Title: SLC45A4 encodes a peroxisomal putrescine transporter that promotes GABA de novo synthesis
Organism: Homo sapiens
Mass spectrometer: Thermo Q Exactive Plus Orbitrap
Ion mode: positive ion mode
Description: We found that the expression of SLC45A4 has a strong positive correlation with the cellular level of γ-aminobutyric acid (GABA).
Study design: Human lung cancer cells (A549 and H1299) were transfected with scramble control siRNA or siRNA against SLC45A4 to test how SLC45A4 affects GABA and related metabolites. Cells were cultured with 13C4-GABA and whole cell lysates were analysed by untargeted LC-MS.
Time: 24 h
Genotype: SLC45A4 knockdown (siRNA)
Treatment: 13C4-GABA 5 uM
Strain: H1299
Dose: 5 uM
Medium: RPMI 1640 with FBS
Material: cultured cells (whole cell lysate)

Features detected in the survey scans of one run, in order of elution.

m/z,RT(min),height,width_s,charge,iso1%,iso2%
686.177,1.20,5.6e4,5,-,-,-
445.119,1.20,4.6e4,2,-,-,-
582.206,1.20,4.5e4,3,-,-,-
324.274,1.20,3.8e4,10,-,-,-
201.996,1.20,3.3e4,3,-,-,-
778.229,1.20,8.0e4,7,-,-,-
647.457,1.20,6.8e4,6,-,-,-
360.323,1.20,6.2e4,4,-,-,-
121.028,1.20,4.8e4,3,-,-,-
200.164,1.20,4.4e4,4,-,-,-
180.138,1.20,3.4e4,4,-,-,-
656.224,1.20,3.3e4,3,-,-,-
95.086,1.21,8.5e4,8,-,-,-
495.268,1.21,8.2e4,6,-,-,-
223.063,1.21,6.7e4,6,-,-,-
380.330,1.21,5.0e4,4,-,-,-
170.154,1.21,4.8e4,4,-,-,-
107.086,1.21,4.2e4,4,-,-,-
191.143,1.22,1.8e5,6,-,-,-
480.156,1.22,1.6e5,8,1,37,29
227.211,1.22,1.5e5,6,-,-,-
463.130,1.22,1.0e5,6,1,40,-
371.101,1.22,9.9e4,6,-,-,-
210.156,1.22,8.0e4,6,-,-,-
560.500,1.22,6.9e4,6,-,-,-
801.550,1.22,5.9e4,6,-,-,-
415.272,1.22,5.9e4,5,-,-,-
617.510,1.22,5.7e4,4,-,-,-
406.138,1.22,4.5e4,5,-,-,-
684.201,1.22,1.8e5,12,-,-,-
250.177,1.22,1.7e5,9,-,-,-
354.336,1.22,1.1e5,6,-,-,-
425.285,1.22,1.1e5,6,-,-,-
401.340,1.22,7.9e4,4,-,-,-
266.172,1.22,7.3e4,5,-,-,-
612.555,1.22,6.6e4,3,-,-,-
339.289,1.22,6.0e4,5,-,-,-
536.503,1.22,5.9e4,4,-,-,-
520.354,1.22,5.9e4,3,-,-,-
484.254,1.22,5.6e4,5,-,-,-
428.384,1.22,5.6e4,5,-,-,-
490.347,1.22,5.3e4,5,-,-,-
638.570,1.22,4.8e4,1,-,-,-
374.302,1.22,4.8e4,3,-,-,-
221.175,1.22,4.7e4,4,-,-,-
838.557,1.22,4.7e4,3,-,-,-
345.184,1.22,3.9e4,1,-,-,-
205.994,1.22,3.3e4,2,-,-,-
538.519,1.23,1.4e5,5,1,39,-
389.111,1.23,1.2e5,7,1,28,-
492.323,1.23,1.1e5,7,-,-,-
163.148,1.23,9.6e4,5,-,-,-
343.168,1.23,8.2e4,4,-,-,-
272.221,1.23,6.2e4,6,-,-,-
181.158,1.23,6.0e4,4,-,-,-
368.315,1.23,5.9e4,6,-,-,-
91.055,1.23,5.7e4,5,-,-,-
285.216,1.23,5.5e4,4,-,-,-
490.311,1.23,5.4e4,3,-,-,-
399.394,1.23,5.0e4,3,-,-,-
310.201,1.23,4.5e4,2,-,-,-
454.277,1.23,4.5e4,4,-,-,-
172.133,1.23,4.1e4,5,-,-,-
473.394,1.23,3.9e4,2,-,-,-
133.101,1.23,3.9e4,3,-,-,-
510.487,1.23,3.8e4,2,-,-,-
386.326,1.23,3.7e4,2,-,-,-
198.185,1.23,2.5e5,6,-,-,-
173.132,1.23,1.6e5,6,-,-,-
209.177,1.23,1.5e5,6,-,-,-
254.211,1.23,1.4e5,5,-,-,-
214.180,1.23,1.0e5,7,-,-,-
329.153,1.23,9.4e4,5,-,-,-
256.227,1.23,9.3e4,8,-,-,-
311.179,1.23,8.1e4,5,-,-,-
412.389,1.23,7.3e4,6,-,-,-
759.220,1.23,6.1e4,10,-,-,-
81.070,1.23,5.1e4,5,-,-,-
814.559,1.23,4.1e4,4,-,-,-
162.907,1.24,7.7e4,29,-,-,-
227.164,1.24,6.7e4,5,-,-,-
109.101,1.24,5.4e4,5,-,-,-
533.349,1.24,5.4e4,3,-,-,-
270.001,1.24,5.2e4,55,-,-,-
242.211,1.24,5.0e4,3,-,-,-
251.046,1.24,3.6e4,3,-,-,-
352.320,1.24,1.6e5,6,1,25,-
414.214,1.24,1.5e5,7,-,-,-
336.325,1.24,8.6e4,6,-,-,-
423.323,1.24,8.0e4,6,-,-,-
211.169,1.24,7.6e4,6,-,-,-
193.158,1.24,6.1e4,5,-,-,-
315.173,1.24,5.4e4,5,-,-,-
297.082,1.24,5.2e4,4,-,-,-
415.388,1.24,4.1e4,3,-,-,-
768.536,1.25,9.9e4,2,1,56,-
433.390,1.25,6.6e4,4,-,-,-
350.326,1.25,4.8e4,3,-,-,-
78.956,1.25,4.1e4,2,-,-,-
392.312,1.25,8.8e4,6,-,-,-
606.237,1.25,7.5e4,6,-,-,-
302.196,1.25,4.6e4,3,-,-,-
432.238,1.27,7.7e4,3,-,-,-
404.206,1.27,6.6e4,5,-,-,-
211.012,1.27,6.2e4,9,-,-,-
326.377,1.27,5.6e4,4,-,-,-
758.220,1.28,8.3e4,12,-,-,-
512.415,1.28,4.9e4,2,-,-,-
773.491,1.28,4.6e4,4,-,-,-
191.127,1.28,4.6e4,4,-,-,-
910.627,1.28,6.0e4,3,-,-,-
468.389,1.28,4.7e4,3,-,-,-
854.566,1.29,1.5e5,5,1,65,-
423.769,1.29,8.3e4,1,-,-,-
818.566,1.29,8.2e4,5,-,-,-
686.202,1.29,7.2e4,10,-,-,-
555.908,1.29,6.7e4,9,-,-,-
552.909,1.29,6.4e4,9,-,-,-
722.553,1.29,1.8e5,5,1,42,-
856.580,1.29,1.7e5,6,1,53,-
828.549,1.29,1.6e5,5,1,43,-
685.202,1.29,9.9e4,12,-,-,-
776.554,1.29,9.7e4,5,-,-,-
891.664,1.29,8.4e4,5,-,-,-
577.518,1.29,6.7e4,4,-,-,-
889.646,1.29,5.9e4,5,-,-,-
858.596,1.30,2.5e5,6,1,54,-
748.525,1.30,2.5e5,5,1,65,-
884.612,1.30,1.9e5,5,1,61,-
571.931,1.30,1.8e5,11,-,-,-
892.677,1.30,1.7e5,6,-,-,-
914.660,1.30,1.6e5,5,1,39,-
822.634,1.30,1.5e5,5,1,63,-
790.571,1.30,1.2e5,5,-,-,-
820.582,1.30,1.2e5,6,1,73,-
578.905,1.30,8.3e4,10,-,-,-
774.540,1.30,8.2e4,4,-,-,-
796.618,1.30,2.6e5,5,1,46,-
799.539,1.30,1.3e5,6,-,-,-
788.518,1.30,9.8e4,3,-,-,-
538.162,1.30,9.5e4,10,-,-,-
796.522,1.30,8.3e4,6,-,-,-
779.538,1.30,7.8e4,4,-,-,-
771.511,1.30,6.6e4,6,-,-,-
779.574,1.30,6.2e4,3,-,-,-
821.622,1.30,5.3e4,2,-,-,-
802.534,1.30,5.2e4,3,-,-,-
424.776,1.30,5.1e4,5,-,-,-
864.571,1.31,1.4e5,7,-,-,-
890.661,1.31,1.4e5,6,-,-,-
824.649,1.31,1.3e5,5,-,-,-
824.551,1.31,1.2e5,6,-,-,-
410.761,1.31,7.3e4,5,-,-,-
890.582,1.31,6.9e4,4,-,-,-
610.183,1.31,2.4e5,11,1,60,38
798.596,1.31,2.4e5,5,-,-,-
866.662,1.31,2.2e5,5,-,-,-
822.597,1.31,1.9e5,6,1,67,-
690.540,1.31,1.4e5,4,-,-,-
702.541,1.31,1.2e5,4,-,-,-
369.351,1.31,1.2e5,10,-,-,-
232.169,1.31,1.1e5,6,-,-,-
818.601,1.31,8.6e4,4,-,-,-
740.554,1.31,8.4e4,5,-,-,-
842.633,1.31,8.2e4,3,-,-,-
802.625,1.31,7.6e4,4,-,-,-
240.027,1.31,7.5e4,19,-,-,-
320.341,1.31,6.5e4,4,-,-,-
723.513,1.31,5.7e4,2,-,-,-
316.001,1.31,5.6e4,7,-,-,-
536.164,1.32,2.7e5,12,1,55,-
764.520,1.32,1.9e5,5,1,58,-
716.557,1.32,1.8e5,5,1,51,-
778.535,1.32,1.5e5,5,-,-,-
772.618,1.32,1.5e5,5,1,46,-
778.572,1.32,1.5e5,5,-,-,-
893.681,1.32,9.7e4,6,-,-,-
850.629,1.32,7.5e4,4,-,-,-
868.652,1.32,6.2e4,2,-,-,-
639.675,1.32,6.2e4,3,-,-,-
256.154,1.32,5.9e4,3,-,-,-
385.753,1.32,1.1e5,8,2,56,-
783.067,1.32,8.7e4,5,-,-,-
912.644,1.32,8.7e4,6,1,68,-
770.508,1.32,7.8e4,5,-,-,-
738.540,1.32,7.1e4,4,-,-,-
102.034,1.32,5.4e4,2,-,-,-
770.602,1.33,2.2e5,5,1,53,-
692.556,1.33,1.7e5,5,1,46,-
400.270,1.33,1.6e5,8,-,-,-
742.572,1.33,1.5e5,5,1,49,-
793.590,1.33,1.5e5,5,-,-,-
412.777,1.33,1.4e5,10,2,48,-
690.507,1.33,1.4e5,3,-,-,-
537.877,1.33,1.2e5,32,-,-,-
398.761,1.33,1.2e5,9,-,-,-
284.331,1.33,1.0e5,4,-,-,-
738.504,1.33,9.0e4,4,-,-,-
306.306,1.33,6.0e4,4,-,-,-
235.153,1.33,5.6e4,3,-,-,-
